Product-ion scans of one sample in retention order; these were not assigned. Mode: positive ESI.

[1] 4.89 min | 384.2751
strong (>30%): 384.275 255.120
medium (5-30%): 227.126 288.935 165.088 121.063 73.030 175.918 217.965 201.942
weak (<5%): 57.075

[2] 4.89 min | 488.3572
strong (>30%): 488.361
medium (5-30%): 327.267 327.246 359.207
weak (<5%): 165.095

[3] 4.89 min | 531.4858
strong (>30%): 531.487
medium (5-30%): 458.384 123.115

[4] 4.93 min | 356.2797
strong (>30%): 283.178 356.282 227.126 311.167 73.032 89.060
medium (5-30%): 293.160 133.083 165.093 121.067 311.193 205.108 177.125
weak (<5%): 57.072 177.115

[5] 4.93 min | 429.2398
strong (>30%): 368.907 165.092

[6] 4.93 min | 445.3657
strong (>30%): 445.366
medium (5-30%): 428.293 316.183 207.141

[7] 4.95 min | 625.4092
strong (>30%): 625.416
medium (5-30%): 105.070

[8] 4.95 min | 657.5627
strong (>30%): 657.565 558.447
medium (5-30%): 558.466 520.359

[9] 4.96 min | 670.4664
strong (>30%): 670.473 625.393
medium (5-30%): 385.293 505.354 105.071
weak (<5%): 625.426

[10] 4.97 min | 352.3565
strong (>30%): 352.359
medium (5-30%): 335.232 157.129 310.173 231.920 185.156 88.111
weak (<5%): 279.097 253.170 251.162 102.131 163.075 269.152 181.098 100.115 88.121 268.272 102.096 210.119 73.033 149.021 317.322 67.057 268.125 223.166

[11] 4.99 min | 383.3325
strong (>30%): 339.004 130.934 322.990 322.963 234.975 88.114 271.156 174.922
medium (5-30%): 172.979 172.142 107.087 81.068 341.224 322.918 180.975 321.044 262.916 218.946 112.919 323.226 127.087 282.144 271.137 199.970 83.048 170.095 89.116 88.123

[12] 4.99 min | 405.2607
strong (>30%): 405.259
medium (5-30%): 238.923 241.035
weak (<5%): 300.902 344.965 149.020 300.971 300.949 194.932 275.169

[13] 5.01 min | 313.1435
strong (>30%): 149.023 91.056 205.086
medium (5-30%): 240.152
weak (<5%): 183.101 239.070

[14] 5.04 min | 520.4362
strong (>30%): 520.429 447.395 88.114 503.302 437.203
medium (5-30%): 281.053 446.392 123.114 414.270 355.059 503.338 446.413 102.126

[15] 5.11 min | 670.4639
strong (>30%): 653.442 519.360 385.302 501.351 670.472
medium (5-30%): 239.242 359.167
weak (<5%): 135.075

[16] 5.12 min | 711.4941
strong (>30%): 711.484 520.502
medium (5-30%): 651.294 321.203 59.062
weak (<5%): 59.068

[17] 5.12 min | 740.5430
strong (>30%): 350.345 88.113
medium (5-30%): 414.286 709.249

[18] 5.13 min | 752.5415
strong (>30%): 752.545
medium (5-30%): 361.241 717.287 518.446 717.321
weak (<5%): 184.077 119.084

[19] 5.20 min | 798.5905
strong (>30%): 391.284 711.425
medium (5-30%): 149.025 167.033 279.158 431.181 261.149
weak (<5%): 798.600 518.468 113.133

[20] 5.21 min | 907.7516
strong (>30%): 517.470
medium (5-30%): 647.500 283.016
weak (<5%): 625.502

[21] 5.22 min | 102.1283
strong (>30%): 102.130
medium (5-30%): 60.048 60.084
weak (<5%): 58.069 57.073

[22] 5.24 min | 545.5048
strong (>30%): 545.499
medium (5-30%): 472.412
weak (<5%): 527.298 510.318 528.486 365.139 123.114 81.080

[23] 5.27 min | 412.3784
strong (>30%): 412.377 100.112
medium (5-30%): 395.271 88.116
weak (<5%): 156.138 352.033 395.386 102.123 74.099

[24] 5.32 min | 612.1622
strong (>30%): 281.052 355.067 612.157 297.082 595.150 207.031
medium (5-30%): 223.060 595.131 371.096 299.063 267.012 205.023 517.488 190.998 457.008 265.017
weak (<5%): 487.888 73.049 549.900 517.455

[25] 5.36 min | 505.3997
strong (>30%): 470.384 59.064 385.004
medium (5-30%): 432.356 59.059

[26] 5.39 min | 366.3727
strong (>30%): 366.372 279.092
medium (5-30%): 349.347 88.114 331.335 296.301 201.046
weak (<5%): 149.137 331.357 254.250 184.174 57.077 349.373 125.135 97.103 240.226 123.117 121.101 205.197 79.055 163.147 153.129 145.100 135.121 55.061 114.089 114.098

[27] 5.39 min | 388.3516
strong (>30%): 388.354 284.292
medium (5-30%): 267.270 371.231 371.304 328.102 129.056 88.113 328.072 147.065
weak (<5%): 371.252 101.063 89.059 152.065

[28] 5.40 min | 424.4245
strong (>30%): 239.156 407.338 239.138 59.068
medium (5-30%): 123.119 195.124 59.059 341.206 88.111

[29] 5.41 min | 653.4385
strong (>30%): 653.436
medium (5-30%): 119.086 105.071 133.064

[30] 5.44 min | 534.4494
strong (>30%): 534.452 88.114
medium (5-30%): 439.112 461.423
weak (<5%): 460.419 397.043

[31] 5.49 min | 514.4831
strong (>30%): 514.483 88.113
medium (5-30%): 454.395 473.349 212.233
weak (<5%): 133.084

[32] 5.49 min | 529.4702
strong (>30%): 529.468 456.380
medium (5-30%): 469.323 469.292 390.322
weak (<5%): 139.119 59.061

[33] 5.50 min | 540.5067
strong (>30%): 540.511 437.198
medium (5-30%): 480.279 88.109 59.069

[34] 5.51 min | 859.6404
strong (>30%): 413.263
medium (5-30%): 519.493 469.330 859.643 469.356 799.494
weak (<5%): 283.018 469.344

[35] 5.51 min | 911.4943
strong (>30%): 911.493 520.492
medium (5-30%): 519.489 521.494
weak (<5%): 521.466 343.195 519.474 521.522

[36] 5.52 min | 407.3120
strong (>30%): 407.316
medium (5-30%): 123.116

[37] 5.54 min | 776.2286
strong (>30%): 776.233
medium (5-30%): 355.070 741.210 371.097 341.020 429.109 445.122 281.046 267.005 223.064
weak (<5%): 371.124 741.174

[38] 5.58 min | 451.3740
strong (>30%): 451.371
medium (5-30%): 373.300 352.355 271.950 88.114 409.321
weak (<5%): 198.991 330.960 59.064 102.126 391.320 356.934 391.291 335.275 193.119

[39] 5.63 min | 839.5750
strong (>30%): 579.530
medium (5-30%): 839.572 822.546
weak (<5%): 449.354

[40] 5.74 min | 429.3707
strong (>30%): 429.365 165.088
medium (5-30%): 205.114 300.159 271.153 88.113 177.087
weak (<5%): 121.063 177.094

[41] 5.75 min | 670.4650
strong (>30%): 653.438 670.458
medium (5-30%): 105.072 413.326

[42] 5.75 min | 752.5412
strong (>30%): 693.434 361.240
medium (5-30%): 100.112 569.456 653.438

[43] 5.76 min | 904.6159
strong (>30%): 627.535
medium (5-30%): 887.562 341.306

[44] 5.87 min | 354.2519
strong (>30%): 88.114 73.032

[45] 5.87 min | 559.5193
strong (>30%): 559.516
medium (5-30%): 486.429
weak (<5%): 123.117

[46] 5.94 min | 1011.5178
strong (>30%): 1011.513 143.154
medium (5-30%): 951.363 143.118 891.359
weak (<5%): 869.377

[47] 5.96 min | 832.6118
strong (>30%): 832.612
medium (5-30%): 745.474 184.073
weak (<5%): 461.204 745.528 562.348 478.331 548.226 562.383 547.353

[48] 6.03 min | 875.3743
strong (>30%): 875.375
medium (5-30%): 575.500 601.518
weak (<5%): 603.534 577.505 577.524 578.525 602.505 602.538 576.497 576.519 815.493 788.462 792.281

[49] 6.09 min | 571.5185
strong (>30%): 571.523
medium (5-30%): 413.264 498.432
weak (<5%): 123.123 177.127 331.338 59.064 123.110 121.067

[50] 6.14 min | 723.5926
strong (>30%): 723.597
medium (5-30%): 664.521 540.530 361.277 362.249
weak (<5%): 362.277 582.500 510.519 363.253 360.257 359.268 516.512 364.255 204.185 270.235 131.082 129.063

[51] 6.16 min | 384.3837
strong (>30%): 384.387 255.125 227.128 311.295
medium (5-30%): 73.030 121.068 165.092 57.073 233.185
weak (<5%): 367.286 100.114 288.927 107.083 88.119 193.093 73.040

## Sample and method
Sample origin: Homo sapiens
Run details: treatment: one hour after acute exercise; method: QTOF positive mode; material: subcutaneous adipose tissue
Title: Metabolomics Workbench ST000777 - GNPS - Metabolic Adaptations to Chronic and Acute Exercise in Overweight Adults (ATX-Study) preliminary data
